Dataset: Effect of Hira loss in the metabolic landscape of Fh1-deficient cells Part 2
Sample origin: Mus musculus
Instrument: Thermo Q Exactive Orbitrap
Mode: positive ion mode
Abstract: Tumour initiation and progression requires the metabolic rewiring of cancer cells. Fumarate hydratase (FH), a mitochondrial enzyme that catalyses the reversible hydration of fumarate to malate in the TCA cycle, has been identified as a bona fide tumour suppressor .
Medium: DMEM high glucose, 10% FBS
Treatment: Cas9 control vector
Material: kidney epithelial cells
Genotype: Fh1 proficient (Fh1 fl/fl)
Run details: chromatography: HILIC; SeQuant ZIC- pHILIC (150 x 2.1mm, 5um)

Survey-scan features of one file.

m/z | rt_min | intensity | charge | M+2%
213.121 | 7.31 | 2.8e5 | - | -
382.200 | 7.31 | 2.5e5 | - | -
503.123 | 7.31 | 2.1e5 | - | -
148.042 | 7.31 | 1.5e5 | - | -
146.117 | 7.33 | 1.0e6 | - | -
174.033 | 7.33 | 3.4e5 | - | -
212.078 | 7.33 | 3.3e5 | - | -
214.098 | 7.35 | 1.0e6 | - | -
212.127 | 7.35 | 3.5e5 | - | -
212.059 | 7.35 | 2.8e5 | - | -
261.121 | 7.35 | 2.4e5 | - | -
172.133 | 7.35 | 1.5e5 | - | -
482.405 | 7.35 | 1.4e5 | - | -
253.179 | 7.35 | 1.3e5 | - | -
194.098 | 7.35 | 1.2e5 | - | -
276.195 | 7.37 | 4.6e5 | - | -
203.103 | 7.37 | 3.4e5 | - | -
332.185 | 7.37 | 2.4e5 | - | -
151.096 | 7.37 | 2.2e5 | - | -
216.066 | 7.37 | 1.9e5 | - | -
147.076 | 7.37 | 1.8e5 | - | -
209.069 | 7.37 | 1.6e5 | - | -
251.054 | 7.37 | 1.5e5 | - | -
433.283 | 7.37 | 1.4e5 | - | -
353.207 | 7.37 | 1.2e5 | - | -
162.090 | 7.37 | 1.2e5 | - | -
212.087 | 7.39 | 9.5e5 | - | -
215.094 | 7.39 | 4.5e5 | - | -
212.081 | 7.39 | 4.4e5 | - | -
212.063 | 7.39 | 3.2e5 | - | -
244.129 | 7.39 | 3.1e5 | - | -
193.134 | 7.39 | 2.9e5 | - | -
404.236 | 7.39 | 2.9e5 | - | -
191.111 | 7.39 | 2.1e5 | - | -
183.101 | 7.39 | 1.4e5 | - | -
624.170 | 7.39 | 1.4e5 | - | -
339.158 | 7.39 | 1.4e5 | - | -
171.089 | 7.39 | 1.2e5 | - | -
212.105 | 7.41 | 9.9e5 | - | -
383.217 | 7.41 | 5.4e5 | - | -
275.103 | 7.41 | 2.3e5 | - | -
148.042 | 7.41 | 1.8e5 | - | -
172.110 | 7.41 | 1.2e5 | - | -
203.053 | 7.43 | 1.3e6 | - | -
250.051 | 7.43 | 1.2e6 | - | -
79.021 | 7.43 | 9.0e5 | - | -
88.076 | 7.43 | 5.9e5 | - | -
257.149 | 7.43 | 4.2e5 | - | -
347.170 | 7.43 | 3.7e5 | - | -
248.124 | 7.43 | 3.6e5 | - | -
85.028 | 7.43 | 3.3e5 | - | -
111.066 | 7.43 | 2.8e5 | - | -
256.165 | 7.43 | 2.4e5 | - | -
163.060 | 7.43 | 2.1e5 | - | -
361.222 | 7.43 | 1.6e5 | - | -
136.070 | 7.43 | 1.5e5 | - | -
386.146 | 7.43 | 1.5e5 | - | -
246.133 | 7.43 | 1.4e5 | - | -
222.170 | 7.43 | 1.4e5 | - | -
244.079 | 7.43 | 1.3e5 | - | -
180.087 | 7.45 | 1.4e6 | 1 | -
182.072 | 7.45 | 1.3e6 | - | -
193.095 | 7.45 | 1.1e6 | - | -
98.984 | 7.45 | 7.3e5 | - | -
145.049 | 7.45 | 6.6e5 | - | -
149.023 | 7.45 | 4.7e5 | - | -
204.087 | 7.45 | 4.6e5 | - | -
229.118 | 7.45 | 2.7e5 | - | -
172.097 | 7.45 | 2.2e5 | - | -
138.066 | 7.45 | 1.9e5 | - | -
200.172 | 7.45 | 1.6e5 | - | -
186.076 | 7.45 | 1.2e5 | - | -
318.154 | 7.45 | 1.2e5 | - | -
393.169 | 7.47 | 1.1e6 | 1 | -
236.073 | 7.47 | 4.5e5 | - | -
313.175 | 7.47 | 3.9e5 | - | -
182.064 | 7.47 | 2.5e5 | - | -
142.086 | 7.47 | 2.0e5 | - | -
385.137 | 7.47 | 1.7e5 | - | -
160.076 | 7.47 | 1.6e5 | - | -
144.982 | 7.47 | 1.3e5 | - | -
109.076 | 7.47 | 1.3e5 | - | -
125.107 | 7.47 | 1.3e5 | - | -
118.065 | 7.50 | 1.1e6 | - | -
437.133 | 7.50 | 4.2e5 | - | -
182.066 | 7.50 | 4.0e5 | - | -
288.253 | 7.50 | 3.7e5 | 1 | -
212.078 | 7.50 | 3.3e5 | - | -
212.066 | 7.50 | 3.1e5 | - | -
182.052 | 7.50 | 2.1e5 | - | -
384.221 | 7.50 | 1.7e5 | - | -
421.215 | 7.50 | 1.6e5 | - | -
162.076 | 7.50 | 1.6e5 | - | -
158.096 | 7.50 | 1.3e5 | - | -
415.150 | 7.50 | 1.2e5 | - | -
212.103 | 7.52 | 8.5e5 | - | -
95.049 | 7.52 | 7.8e5 | 1 | -
213.094 | 7.52 | 7.0e5 | - | -
86.060 | 7.52 | 3.8e5 | - | -
391.284 | 7.52 | 3.2e5 | - | -
100.076 | 7.52 | 3.0e5 | - | -
212.112 | 7.52 | 2.8e5 | - | -
105.074 | 7.52 | 1.9e5 | - | -
167.059 | 7.52 | 1.8e5 | - | -
227.048 | 7.52 | 1.5e5 | - | -
162.123 | 7.52 | 1.3e5 | - | -
87.044 | 7.52 | 1.2e5 | - | -
610.182 | 7.52 | 1.2e5 | - | -
235.080 | 7.54 | 7.5e5 | 1 | -
198.097 | 7.54 | 4.9e5 | - | -
127.039 | 7.54 | 4.6e5 | - | -
165.061 | 7.54 | 2.3e5 | - | -
401.247 | 7.54 | 1.9e5 | - | -
287.148 | 7.54 | 1.7e5 | - | -
97.028 | 7.54 | 1.6e5 | - | -
259.154 | 7.54 | 1.5e5 | - | -
182.070 | 7.56 | 6.7e5 | - | -
420.212 | 7.56 | 5.0e5 | - | -
206.081 | 7.56 | 4.9e5 | - | -
88.076 | 7.56 | 4.7e5 | - | -
182.147 | 7.56 | 3.9e5 | - | -
182.094 | 7.56 | 3.9e5 | - | -
182.121 | 7.56 | 1.4e5 | - | -
262.143 | 7.56 | 1.4e5 | - | -
167.062 | 7.56 | 1.3e5 | - | -
177.102 | 7.56 | 1.2e5 | - | -
495.091 | 7.56 | 1.2e5 | - | -
118.065 | 7.58 | 1.2e6 | 1 | -
91.054 | 7.58 | 1.2e6 | - | -
137.060 | 7.58 | 4.4e5 | - | -
363.155 | 7.58 | 4.2e5 | - | -
182.056 | 7.58 | 4.1e5 | - | -
212.180 | 7.58 | 2.7e5 | - | -
182.073 | 7.60 | 1.3e6 | - | -
162.105 | 7.60 | 4.4e5 | - | -
158.081 | 7.60 | 3.4e5 | - | -
165.047 | 7.60 | 2.3e5 | - | -
136.070 | 7.60 | 2.2e5 | - | -
254.994 | 7.60 | 1.7e5 | - | -
212.182 | 7.60 | 1.6e5 | - | -
162.121 | 7.60 | 1.6e5 | - | -
240.142 | 7.62 | 5.4e5 | - | -
162.118 | 7.62 | 3.4e5 | - | -
150.055 | 7.62 | 3.3e5 | - | -
369.213 | 7.62 | 2.9e5 | - | -
212.177 | 7.62 | 2.5e5 | - | -
182.110 | 7.62 | 2.4e5 | - | -
134.060 | 7.62 | 2.4e5 | - | -
194.045 | 7.62 | 1.9e5 | - | -
221.138 | 7.62 | 1.8e5 | - | -
212.008 | 7.62 | 1.8e5 | - | -
135.068 | 7.62 | 1.2e5 | - | -
152.070 | 7.62 | 1.2e5 | - | -
277.199 | 7.62 | 1.1e5 | - | -
228.123 | 7.64 | 4.7e5 | 1 | -
365.207 | 7.64 | 3.3e5 | - | -
109.065 | 7.64 | 2.3e5 | - | -
138.066 | 7.64 | 1.6e5 | - | -
505.221 | 7.64 | 1.3e5 | - | -
103.054 | 7.66 | 3.2e5 | - | -
163.110 | 7.66 | 2.3e5 | - | -
191.128 | 7.66 | 1.5e5 | - | -
422.184 | 7.66 | 1.5e5 | - | -
183.078 | 7.68 | 8.7e5 | - | -
121.065 | 7.68 | 7.8e5 | - | -
164.070 | 7.68 | 5.0e5 | - | -
212.011 | 7.68 | 2.5e5 | - | -
305.159 | 7.68 | 1.9e5 | - | -
154.086 | 7.68 | 1.6e5 | - | -
161.136 | 7.68 | 1.6e5 | - | -
329.159 | 7.68 | 1.3e5 | - | -
182.074 | 7.70 | 1.3e6 | - | -
95.049 | 7.70 | 8.0e5 | - | -
98.984 | 7.70 | 6.8e5 | - | -
182.014 | 7.70 | 4.0e5 | - | -
150.055 | 7.70 | 2.6e5 | - | -
107.049 | 7.70 | 2.5e5 | - | -
165.049 | 7.70 | 1.8e5 | - | -
244.118 | 7.70 | 1.4e5 | - | -
204.063 | 7.72 | 8.5e5 | - | -
182.106 | 7.72 | 5.8e5 | - | -
182.150 | 7.72 | 3.6e5 | - | -
182.056 | 7.72 | 3.1e5 | - | -
165.047 | 7.72 | 2.6e5 | - | -
174.992 | 7.72 | 2.3e5 | - | -
126.091 | 7.72 | 1.6e5 | - | -
288.225 | 7.72 | 1.4e5 | - | -
226.045 | 7.75 | 1.3e6 | - | -
182.096 | 7.75 | 3.2e5 | - | -
224.111 | 7.75 | 2.7e5 | - | -
429.100 | 7.75 | 2.0e5 | - | -
145.097 | 7.75 | 1.5e5 | - | -
138.082 | 7.75 | 1.4e5 | - | -
537.165 | 7.75 | 1.3e5 | - | -
161.092 | 7.77 | 2.5e5 | - | -
182.101 | 7.77 | 1.3e5 | - | -
137.073 | 7.77 | 1.3e5 | - | -
212.072 | 7.77 | 1.2e5 | - | -
182.091 | 7.79 | 8.7e5 | - | -
166.053 | 7.79 | 7.4e5 | - | -
